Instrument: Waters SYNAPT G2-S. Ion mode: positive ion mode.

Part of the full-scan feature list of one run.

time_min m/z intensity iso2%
1.27 542.097 1.3e4 -
1.27 751.109 1.1e4 72
1.27 835.089 7.3e3 -
1.29 365.104 3.7e4 -
1.29 809.067 7.7e3 -
1.32 598.058 2.3e4 -
1.34 600.055 1.5e4 -
1.34 739.997 7.8e3 -
1.34 502.965 7.2e3 -
1.36 329.091 2.9e5 -
1.36 136.048 8.2e4 -
1.36 134.019 6.0e4 -
1.36 387.049 4.7e4 36
1.36 540.099 4.0e4 -
1.36 317.980 3.7e4 -
1.36 656.016 1.5e4 97
1.36 528.989 1.2e4 -
1.36 682.039 1.2e4 41
1.36 715.972 8.9e3 -
1.36 447.004 7.3e3 -
1.36 504.963 7.1e3 -
1.39 114.066 1.4e5 -
1.39 471.030 4.2e4 -
1.39 154.059 3.7e4 -
1.39 170.033 1.3e4 -
1.39 437.125 1.3e4 -
1.39 445.007 1.1e4 -
1.51 295.998 1.9e4 -
1.52 437.938 9.2e3 -
1.52 284.888 7.7e3 -
1.54 307.098 7.6e3 -
1.72 263.110 6.0e5 2
1.72 218.114 3.2e5 1
1.72 186.088 1.1e5 -
1.72 305.084 9.6e4 -
1.72 361.073 2.2e4 20
1.72 437.125 2.2e4 -
1.72 377.051 1.7e4 -
1.72 249.095 6.8e3 -
1.95 437.035 1.2e4 -
1.96 271.006 2.4e4 -
1.98 286.983 1.8e4 -
2.01 302.956 7.8e3 -
2.09 337.146 9.3e3 -
2.23 171.063 7.2e4 -
2.35 287.020 1.3e4 -
2.37 173.079 2.7e4 -
2.37 271.042 9.9e3 -
2.37 189.043 7.2e3 -
2.52 203.000 1.5e4 -
2.52 435.056 9.8e3 -
2.53 300.976 1.4e4 14
2.53 319.123 9.9e3 -
2.55 285.004 3.4e4 -
2.55 269.027 3.3e4 19
2.55 351.073 1.6e4 9
2.55 233.033 1.4e4 -
2.55 335.100 1.3e4 7
2.57 217.056 1.4e4 -
2.57 187.028 9.5e3 -
2.96 213.001 1.9e4 -
2.96 244.950 8.8e3 -
3.01 228.978 1.6e4 -
3.04 261.094 2.1e4 -
3.12 239.021 8.2e3 -
3.16 146.974 7.4e3 -
3.23 209.060 1.5e4 -
3.92 245.099 1.4e5 2
4.46 287.109 7.3e3 -
4.49 319.135 2.4e4 -
4.49 289.125 1.4e4 -
4.49 243.084 8.4e3 -
4.64 217.105 4.2e4 2
4.68 207.071 9.3e3 -
5.03 301.125 6.9e3 -
5.16 177.007 9.0e3 -
5.30 261.130 9.1e3 -
5.34 115.024 7.2e3 -
5.39 377.177 1.3e4 -
5.45 231.120 1.9e4 -
5.71 231.121 1.2e4 -
5.79 305.157 1.5e4 -
5.91 223.049 8.2e3 -
5.98 161.030 1.5e4 -
5.99 131.002 2.0e4 -
5.99 231.120 1.3e4 -
6.08 709.929 1.1e4 -
6.08 728.793 1.1e4 -
6.08 710.073 1.1e4 -
6.08 709.787 9.9e3 -
6.08 728.648 7.9e3 -
6.08 729.079 7.4e3 -
6.11 710.216 8.3e3 -
6.12 349.182 1.4e4 -
6.24 706.221 9.6e3 -
6.24 725.084 8.7e3 -
6.26 706.079 1.1e4 -
6.26 724.941 9.8e3 -
6.26 705.934 7.8e3 -
6.26 706.365 7.3e3 -
